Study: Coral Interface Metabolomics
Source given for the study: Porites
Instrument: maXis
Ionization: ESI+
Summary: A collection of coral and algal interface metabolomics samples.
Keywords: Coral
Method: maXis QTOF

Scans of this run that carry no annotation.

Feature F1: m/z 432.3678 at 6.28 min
mass:
143.081,144.100,169.067,169.106,169.206,173.021,194.843,196.868,199.853,203.100,213.119,229.090,235.165,256.230,260.862,266.877,267.007,268.842,298.805,303.053,307.136,333.047,343.186,385.224,403.213,420.763,432.368
height:
12,7,7,9,6,13,10,7,8,8,13,9,10,9,8,9,6,12,8,10,7,9,9,6,10,8,100

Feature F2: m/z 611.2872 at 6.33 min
mass:
84.083,161.137,175.077,253.207,279.221,293.213,302.998,379.054,380.301,421.143,422.245,436.251,456.467,465.225,479.280,480.242,495.261,507.125,520.244,537.264,538.250,539.258,551.262,553.275,566.287,567.302,568.296,611.286
height:
10,11,14,11,11,11,14,15,10,11,20,11,10,16,11,17,11,12,13,13,23,25,13,11,17,43,51,100

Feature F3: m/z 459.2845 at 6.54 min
mass:
103.038,114.087,131.081,144.098,145.111,191.009,192.015,195.104,198.963,201.119,216.145,224.132,224.891,235.132,261.141,266.056,267.046,267.150,292.220,302.081,313.175,317.205,323.721,345.185,399.358,420.184,424.195,459.288
height:
67,52,38,41,46,49,40,43,40,40,43,51,47,38,53,42,46,37,41,42,40,52,40,53,40,38,38,100

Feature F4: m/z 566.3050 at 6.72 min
mass:
105.064,118.953,132.098,133.026,135.113,149.024,169.049,176.984,183.897,207.138,212.983,229.120,230.993,249.003,249.032,251.023,265.195,266.994,272.154,294.856,308.179,327.110,339.286,339.955,340.292,342.310,392.086,396.317
height:
4,4,5,5,5,8,5,4,4,4,4,4,15,8,9,4,5,4,4,4,5,4,100,4,26,4,5,4

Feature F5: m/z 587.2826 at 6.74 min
mass:
131.083,133.084,134.091,136.117,140.110,147.079,177.113,183.996,199.145,209.115,233.121,270.984,271.990,287.115,291.230,335.263,359.252,369.413,380.995,393.217,418.255,429.098,429.201,502.894,548.357,568.243,585.771,587.286
height:
5,5,5,5,4,4,4,4,4,6,4,5,5,4,6,5,4,4,4,4,5,5,4,4,5,5,4,100

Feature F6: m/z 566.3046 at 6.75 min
mass:
107.083,111.077,130.093,149.020,162.018,169.020,169.046,188.980,194.106,196.119,209.128,219.151,227.181,230.990,249.000,269.132,316.091,338.105,338.777,339.287,340.288,341.204,341.290,365.298,407.323,480.207,506.274,566.303
height:
8,6,8,7,6,7,6,6,7,6,6,7,8,14,16,6,7,6,7,100,14,7,13,6,7,8,7,9

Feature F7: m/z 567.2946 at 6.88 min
mass:
80.946,133.101,153.047,153.123,173.128,184.123,217.081,223.151,230.138,242.755,263.198,264.234,266.994,293.029,300.835,308.769,391.197,418.292,423.242,477.258,481.276,494.261,521.264,535.253,535.980,551.219,565.658,567.294
height:
12,11,9,9,11,11,9,11,11,8,11,9,13,10,10,10,9,14,10,10,8,18,11,8,8,9,9,100

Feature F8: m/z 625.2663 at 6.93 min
mass:
283.145,416.198,422.242,430.215,451.215,452.223,466.237,467.235,476.226,480.250,481.260,492.214,493.258,503.237,504.254,521.252,524.229,549.252,550.254,552.272,553.281,554.284,555.297,564.262,566.254,581.278,582.278,625.267
height:
6,12,6,6,7,9,16,6,6,9,10,9,13,13,8,10,7,26,20,40,100,27,16,6,25,31,13,17

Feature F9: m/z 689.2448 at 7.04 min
mass:
140.904,339.165,481.262,499.152,527.157,543.224,544.224,545.222,571.219,572.220,573.220,575.250,587.214,596.811,601.229,602.237,603.240,615.206,617.260,618.258,629.221,630.234,631.230,632.235,657.224,658.225,659.220,689.242
height:
18,17,18,24,19,99,59,20,100,29,38,20,25,19,35,88,60,53,25,23,84,78,41,27,37,27,31,73

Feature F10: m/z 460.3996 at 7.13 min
mass:
104.066,111.067,123.117,133.048,133.101,134.981,136.080,144.099,145.106,162.109,188.151,191.007,194.075,201.035,209.864,236.147,250.796,281.007,298.860,312.758,341.171,365.299,371.299,381.271,401.064,404.847,457.985,460.400
height:
10,8,7,11,9,7,7,10,7,14,7,9,8,8,8,7,8,10,7,8,7,17,7,9,7,7,8,100

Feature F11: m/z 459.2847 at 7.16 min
mass:
94.071,103.055,116.064,121.096,138.054,144.105,155.822,162.114,163.088,164.934,173.102,186.136,202.126,208.143,217.208,237.093,295.211,337.133,341.237,366.299,372.256,383.082,390.388,401.171,407.134,441.260,444.666,459.286
height:
45,45,54,53,51,60,44,47,66,49,44,46,69,45,45,45,58,54,46,51,54,53,67,56,47,47,55,100

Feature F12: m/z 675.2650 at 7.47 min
mass:
244.083,317.179,337.097,347.879,367.167,367.266,384.733,403.277,427.732,457.266,469.189,481.262,501.214,502.216,513.184,537.169,584.152,587.265,588.258,589.258,590.259,591.270,612.369,615.233,643.268,645.245,647.274,675.264
height:
9,8,12,9,8,7,8,9,8,8,8,8,11,10,14,7,7,8,100,49,20,12,9,10,9,8,13,15

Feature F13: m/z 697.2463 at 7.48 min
mass:
99.042,109.063,113.093,114.028,125.957,217.093,301.177,320.243,329.209,337.102,346.168,367.220,369.245,417.203,437.860,446.264,455.088,476.290,481.266,482.668,601.241,608.195,612.325,615.256,647.221,669.247,695.196,697.251
height:
12,13,12,13,12,11,14,12,13,17,12,12,11,11,15,11,11,11,13,15,15,12,11,11,12,16,11,100

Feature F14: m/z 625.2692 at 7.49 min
mass:
163.121,275.899,359.219,435.226,481.274,494.260,505.184,506.176,506.212,517.224,518.227,519.231,523.277,549.249,550.261,551.267,552.270,553.273,565.273,566.293,567.286,567.337,581.277,582.365,593.243,594.242,607.254,622.033
height:
12,11,13,15,17,17,18,15,14,100,29,18,17,67,11,14,63,32,25,25,14,16,22,11,76,39,17,11

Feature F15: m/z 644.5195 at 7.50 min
mass:
97.099,111.113,119.083,126.030,138.030,142.947,165.100,170.113,195.143,217.117,262.253,263.256,268.787,280.263,282.268,334.303,375.070,375.205,422.151,445.165,500.481,501.484,502.492,518.495,519.492,539.221,595.263,615.232
height:
10,10,10,19,20,12,11,10,10,11,97,20,14,52,14,11,11,10,10,11,100,45,11,93,60,12,11,13

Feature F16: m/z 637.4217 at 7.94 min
mass:
122.939,269.185,294.686,309.185,310.315,329.231,366.227,385.260,394.243,397.839,399.240,458.274,544.215,545.221,545.358,549.266,559.233,560.236,561.237,578.372,587.227,607.259,619.253,620.263,621.246,635.254,635.405,637.422
height:
11,13,11,16,11,13,11,12,11,11,12,11,14,13,29,11,100,22,14,11,28,11,32,22,15,20,65,92

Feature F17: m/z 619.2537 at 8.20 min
mass:
135.080,197.080,222.107,265.188,319.070,446.172,467.295,468.291,499.338,509.410,518.229,528.514,531.231,543.196,545.217,546.221,547.228,547.279,548.228,559.225,560.240,562.255,591.246,592.294,617.233,617.332,617.470,619.255
height:
20,19,17,19,17,18,49,17,24,17,20,17,21,18,100,66,63,25,29,20,34,24,23,18,24,24,17,97

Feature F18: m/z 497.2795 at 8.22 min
mass:
107.083,110.124,119.083,126.032,133.098,141.090,151.006,155.065,161.096,169.103,177.098,179.111,183.113,199.106,199.148,205.014,213.166,259.134,309.127,327.127,381.181,385.152,414.345,438.317,441.218,442.214,458.363,497.279
height:
12,13,11,12,11,11,13,11,11,13,11,12,11,12,11,11,11,12,18,12,14,17,12,11,52,12,13,100

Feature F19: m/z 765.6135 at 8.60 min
mass:
154.121,168.130,188.115,234.970,244.996,252.963,254.825,273.145,287.229,333.228,337.111,357.939,376.729,381.298,388.713,402.299,403.313,430.699,446.666,450.144,462.372,490.651,530.724,540.472,548.604,606.564,761.620,765.612
height:
12,13,14,14,15,14,21,15,13,15,26,18,14,12,17,40,14,14,19,14,22,23,12,12,16,12,15,100

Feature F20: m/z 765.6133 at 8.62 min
mass:
95.082,107.083,116.073,147.081,147.113,184.076,191.142,195.001,207.172,254.822,287.944,364.865,370.743,372.735,379.319,402.302,403.313,446.670,461.371,463.181,467.304,490.656,510.595,547.515,548.609,550.615,575.490,765.612
height:
9,8,8,8,9,9,8,8,7,9,8,10,12,8,10,37,15,11,15,8,8,11,8,7,15,9,8,100

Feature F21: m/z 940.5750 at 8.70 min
mass:
123.117,254.822,262.253,279.144,280.259,356.751,376.357,424.896,451.300,462.505,465.695,467.305,467.353,492.980,493.333,494.234,495.325,500.475,501.496,507.129,518.497,519.494,519.609,520.503,535.042,611.375,760.507,823.477
height:
12,13,19,13,16,16,13,16,13,12,13,24,12,17,21,14,13,50,24,13,100,51,14,14,13,15,38,14

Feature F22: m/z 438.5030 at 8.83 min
mass:
100.111,107.087,112.996,123.035,128.069,128.934,131.001,134.863,140.982,143.023,161.129,166.921,169.026,186.220,188.118,203.137,204.031,214.254,221.044,224.022,239.179,268.210,278.971,380.363,396.107,405.267,410.031,438.503
height:
9,8,25,8,7,7,7,7,8,7,8,8,16,8,8,9,6,9,7,9,8,9,8,7,8,7,8,100

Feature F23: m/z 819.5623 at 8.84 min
mass:
268.790,367.319,368.321,395.311,396.326,475.239,476.242,477.237,478.237,479.236
height:
4,8,3,12,5,100,23,76,12,5

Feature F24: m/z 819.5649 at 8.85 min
mass:
121.098,156.070,169.116,224.891,248.290,256.819,299.292,315.219,367.319,368.322,369.314,380.006,395.313,396.325,397.311,402.666,430.235,449.878,475.239,475.313,476.244,476.337,477.238,477.314,478.240,479.132,588.565,645.251
height:
3,4,4,4,4,3,6,3,10,4,3,3,24,3,3,4,4,4,92,3,39,5,100,5,12,3,3,4

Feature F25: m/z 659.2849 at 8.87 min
mass:
123.113,137.056,183.202,239.136,258.875,277.006,292.233,407.326,417.040,426.680,457.266,483.232,509.196,527.206,528.203,541.209,542.225,553.312,574.218,585.256,626.244,627.262,628.262,629.268,630.274,632.298,641.478,659.284
height:
3,3,3,3,3,3,3,3,3,3,3,3,12,4,12,5,6,3,4,5,3,7,15,19,4,3,3,100

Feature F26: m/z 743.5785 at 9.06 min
mass:
125.072,153.165,167.039,184.073,213.111,301.137,316.778,353.301,353.307,354.304,362.819,363.822,364.824,367.789,369.773,370.742,371.780,372.735,374.732,376.729,413.265,414.268,419.822,424.783,428.701,604.543,715.154,741.611
height:
11,10,10,22,17,9,12,18,11,12,12,9,16,10,34,14,22,29,22,10,100,25,10,21,11,10,11,18

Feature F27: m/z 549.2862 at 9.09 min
mass:
104.046,111.083,135.119,136.041,140.906,144.057,165.158,184.072,186.084,194.233,212.919,230.199,267.260,271.197,281.014,347.104,383.332,387.166,397.307,402.343,419.022,435.256,447.314,473.198,492.261,520.251,522.292,549.285
height:
22,10,12,11,10,9,10,16,9,9,10,12,11,10,9,11,9,10,11,10,10,11,9,15,13,15,15,100

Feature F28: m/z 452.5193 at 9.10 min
mass:
84.896,99.080,107.081,109.104,113.002,123.117,136.087,137.058,139.046,155.145,164.000,169.029,175.116,176.070,182.090,184.909,185.892,197.133,206.794,233.079,239.173,241.200,271.207,293.220,331.308,341.285,353.290,452.519
height:
17,17,14,13,16,18,14,12,16,15,18,18,12,11,15,12,13,15,16,12,17,15,20,16,11,11,11,100

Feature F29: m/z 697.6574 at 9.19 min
mass:
80.946,117.087,123.042,156.965,169.032,175.082,193.116,254.198,258.817,283.308,287.270,293.135,295.296,296.284,321.204,332.275,338.340,339.803,349.278,360.006,360.322,361.325,364.327,377.299,391.244,425.329,586.185,636.263
height:
8,8,7,7,12,7,7,7,12,8,7,7,7,7,7,8,11,8,7,7,100,26,7,7,7,8,7,7

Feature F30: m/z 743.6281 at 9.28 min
mass:
198.860,256.822,284.818,312.787,316.781,328.844,364.815,365.777,366.818,367.785,368.823,368.894,369.781,370.736,371.780,380.317,418.796,420.795,422.783,423.744,424.771,427.734,439.390,459.700,475.796,478.738,526.816,743.629
height:
25,14,12,26,43,12,22,17,15,25,14,12,29,26,21,48,12,14,16,24,17,16,15,12,17,13,13,100

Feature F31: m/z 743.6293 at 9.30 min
mass:
82.068,90.055,116.071,123.038,125.092,256.820,258.824,312.793,314.781,334.314,364.822,365.777,369.781,370.741,371.778,372.740,374.734,380.316,420.778,422.778,423.741,425.739,427.738,428.694,439.385,550.524,564.529,743.630
height:
11,16,11,13,15,18,10,12,20,10,14,15,18,13,13,26,13,27,12,17,22,11,14,10,12,16,11,100

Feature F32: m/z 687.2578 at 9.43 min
mass:
169.028,195.143,198.863,221.202,238.163,341.877,379.132,389.129,458.169,458.211,495.487,501.412,579.245,585.229,585.349,589.507,591.372,591.406,600.249,600.339,601.250,628.243,631.230,638.232,651.287,655.228,656.232,687.260
height:
17,17,17,19,15,18,15,19,15,19,15,15,19,20,15,16,18,20,61,22,29,23,16,17,19,35,18,100

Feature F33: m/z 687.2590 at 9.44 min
mass:
177.071,250.110,299.207,319.298,458.207,559.245,560.237,577.259,585.229,586.230,591.259,595.208,596.214,599.240,600.249,601.247,602.247,603.254,623.239,627.239,629.234,630.231,651.287,652.295,655.236,657.239,658.234,687.260
height:
9,9,9,9,17,15,9,9,32,10,19,20,10,13,100,38,49,21,11,14,14,12,33,13,17,20,10,72

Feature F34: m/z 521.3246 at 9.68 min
mass:
89.056,95.061,101.058,123.042,123.115,142.937,144.934,146.162,146.906,149.036,163.002,176.062,184.890,198.854,211.998,238.095,244.847,251.061,271.119,276.193,281.784,315.074,329.328,335.140,381.873,480.524,519.596,521.322
height:
16,12,13,9,13,100,14,15,13,10,10,12,12,12,19,13,12,10,10,10,11,13,10,11,10,14,13,77

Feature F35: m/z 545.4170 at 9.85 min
mass:
101.059,133.107,134.022,139.069,145.099,149.130,152.006,157.102,164.153,181.120,184.890,198.859,239.868,240.993,311.082,315.056,315.116,315.173,343.134,371.165,427.300,429.032,429.118,442.664,459.374,488.317,541.975,545.414
height:
14,16,11,16,16,14,12,12,11,16,11,14,12,12,14,12,13,11,13,14,11,11,12,11,15,12,11,100

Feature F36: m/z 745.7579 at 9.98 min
mass:
184.072,196.866,198.867,254.819,314.783,316.783,334.013,367.787,369.777,370.741,371.775,372.737,374.347,374.729,376.743,420.772,423.743,424.776,425.738,426.824,427.741,428.694,429.744,430.699,475.790,478.738,483.715,553.547
height:
15,19,15,20,22,35,16,34,73,40,36,100,17,28,20,19,25,22,21,15,32,19,17,18,18,20,19,16

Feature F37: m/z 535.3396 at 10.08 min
mass:
56.074,82.028,89.056,116.083,130.154,142.938,144.943,160.945,177.111,184.974,202.868,205.073,225.082,254.239,254.984,268.295,273.113,281.296,282.277,282.309,283.288,299.158,311.309,329.162,371.152,429.320,484.914,535.337
height:
8,11,10,11,10,67,8,8,9,8,10,9,11,11,10,8,10,12,51,8,21,11,11,11,8,8,8,100

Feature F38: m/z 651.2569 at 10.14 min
mass:
110.067,123.044,142.937,196.863,198.862,212.841,223.139,236.181,266.991,291.245,337.096,369.233,432.687,433.407,442.204,481.079,481.257,502.996,535.339,536.341,536.421,536.938,537.274,538.362,593.358,622.187,647.423,649.465
height:
9,9,14,9,9,9,10,9,8,9,11,9,8,9,8,8,8,10,100,31,8,9,10,9,9,7,8,16

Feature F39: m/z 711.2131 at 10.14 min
mass:
118.051,133.087,141.066,142.940,168.037,206.943,220.100,233.039,253.096,254.826,274.253,285.067,314.083,316.775,433.403,481.257,481.423,485.142,511.264,529.785,535.340,536.346,537.345,568.347,580.558,593.300,643.388,708.471
height:
15,11,13,13,13,11,10,12,10,25,12,17,10,14,10,11,12,11,10,11,100,40,20,10,10,25,11,10

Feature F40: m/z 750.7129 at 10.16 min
mass:
256.822,350.296,350.937,372.737,374.733,376.732,382.140,384.304,424.859,425.739,427.740,428.700,429.742,430.699,432.694,445.298,480.742,481.772,483.693,485.693,486.653,487.693,488.657,534.812,536.332,538.694,539.170,657.369
height:
19,14,16,26,16,24,14,15,14,17,36,46,22,100,76,17,13,13,24,29,36,13,22,14,13,13,13,14

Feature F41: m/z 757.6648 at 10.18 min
mass:
134.103,256.819,257.090,306.858,310.199,316.820,318.251,323.807,370.735,372.737,374.731,376.733,428.700,430.700,432.692,434.691,436.692,486.650,488.654,489.695,490.653,492.651,535.348,544.622,545.650,546.617,548.615,683.023
height:
13,12,12,12,12,12,11,13,16,23,17,19,18,34,42,34,22,15,43,12,100,23,18,13,11,39,24,12

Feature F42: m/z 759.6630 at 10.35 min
mass:
47.009,111.119,196.871,215.068,253.105,254.816,312.784,314.778,314.831,370.745,372.734,374.729,383.770,428.700,430.702,432.695,434.685,436.695,488.653,488.734,490.652,543.650,546.613,548.611,550.613,576.551,604.570,665.293
height:
25,21,21,24,22,29,36,35,21,43,22,27,26,40,32,26,100,28,71,20,80,33,34,43,27,21,27,22

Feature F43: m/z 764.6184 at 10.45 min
mass:
161.942,196.866,254.824,256.822,258.819,281.841,312.776,314.778,316.777,367.780,370.736,372.734,374.739,430.694,432.692,434.692,436.681,446.666,486.661,488.657,490.655,492.651,544.613,546.608,548.608,550.609,552.603,606.571
height:
22,26,63,46,38,23,18,43,29,18,47,33,19,63,35,38,20,23,25,51,55,56,18,43,100,48,38,33

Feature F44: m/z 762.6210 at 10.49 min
mass:
124.090,196.866,254.825,256.822,258.820,312.782,372.735,374.735,388.854,392.870,430.696,432.697,434.693,486.662,488.679,489.364,490.654,492.651,494.651,497.679,529.020,546.617,548.612,550.606,552.609,604.571,681.070,699.579
height:
25,26,23,54,17,26,39,25,21,21,24,44,39,32,32,18,39,77,51,17,18,79,94,100,26,22,20,20

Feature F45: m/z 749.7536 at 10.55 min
mass:
184.080,254.822,256.826,314.777,316.778,318.773,370.739,371.781,372.739,374.733,376.732,423.747,425.745,426.771,427.740,428.698,429.736,430.699,432.692,434.691,449.727,480.740,481.703,482.739,483.699,485.702,486.659,487.692
height:
12,21,19,14,13,12,13,13,60,35,19,13,12,12,32,69,22,100,51,16,11,16,21,16,17,12,44,14

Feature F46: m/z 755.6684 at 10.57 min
mass:
185.117,196.862,198.862,254.820,256.821,258.819,325.092,370.746,372.738,374.734,374.772,382.809,386.707,414.232,428.706,430.697,432.693,434.690,436.693,440.718,486.664,487.691,488.656,490.651,492.226,540.693,544.631,552.499
height:
15,11,21,36,27,15,13,19,32,18,13,13,13,12,21,34,74,100,28,15,18,20,72,86,13,13,17,12

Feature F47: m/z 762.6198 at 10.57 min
mass:
186.100,195.112,196.863,206.892,223.065,254.818,256.820,300.058,314.778,357.059,370.743,372.741,374.740,376.729,430.699,432.692,434.686,436.683,486.653,488.656,490.654,544.614,546.616,548.610,550.606,552.603,587.540,606.563
height:
17,17,25,17,18,26,31,18,23,23,20,20,25,22,79,45,21,29,22,36,100,29,77,68,74,38,36,20

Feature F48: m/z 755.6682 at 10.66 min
mass:
95.046,193.193,196.863,203.815,254.826,256.823,258.818,312.784,314.773,372.738,376.734,428.701,429.739,430.698,432.692,434.693,436.686,482.266,483.696,485.697,486.657,487.684,488.655,490.654,543.647,544.615,545.653,546.613
height:
12,11,12,12,24,17,19,14,11,14,15,25,19,69,100,62,33,11,17,27,58,20,67,80,13,28,15,13

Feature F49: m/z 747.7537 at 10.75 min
mass:
176.978,254.821,347.953,367.778,369.777,370.741,371.777,372.737,373.781,374.736,376.732,423.741,425.743,426.795,427.733,427.818,428.700,429.734,430.692,431.018,432.696,463.390,478.748,481.700,483.697,486.660,596.049,745.604
height:
15,22,18,18,43,34,27,100,17,90,18,30,59,16,67,15,85,43,90,16,33,17,38,15,27,21,15,16

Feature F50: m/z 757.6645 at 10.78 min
mass:
98.071,198.868,254.819,256.819,260.812,312.782,314.774,316.782,324.272,370.739,372.734,374.734,376.732,428.701,430.695,432.692,434.687,436.688,449.242,460.020,483.703,487.692,488.658,490.653,544.616,546.612,548.611,550.609
height:
12,13,16,34,19,12,21,11,11,19,16,18,20,37,40,41,48,31,12,16,15,20,100,73,29,35,32,14

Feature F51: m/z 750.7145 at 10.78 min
mass:
189.062,191.913,200.826,256.822,372.738,373.779,374.733,376.730,378.736,424.772,425.739,427.734,428.700,429.738,430.697,432.697,434.690,445.718,481.705,482.737,483.696,484.730,485.698,486.661,486.755,487.688,488.652,535.738
height:
14,14,14,35,71,19,40,30,17,14,23,52,45,24,100,72,35,15,19,21,44,19,40,17,19,17,66,22
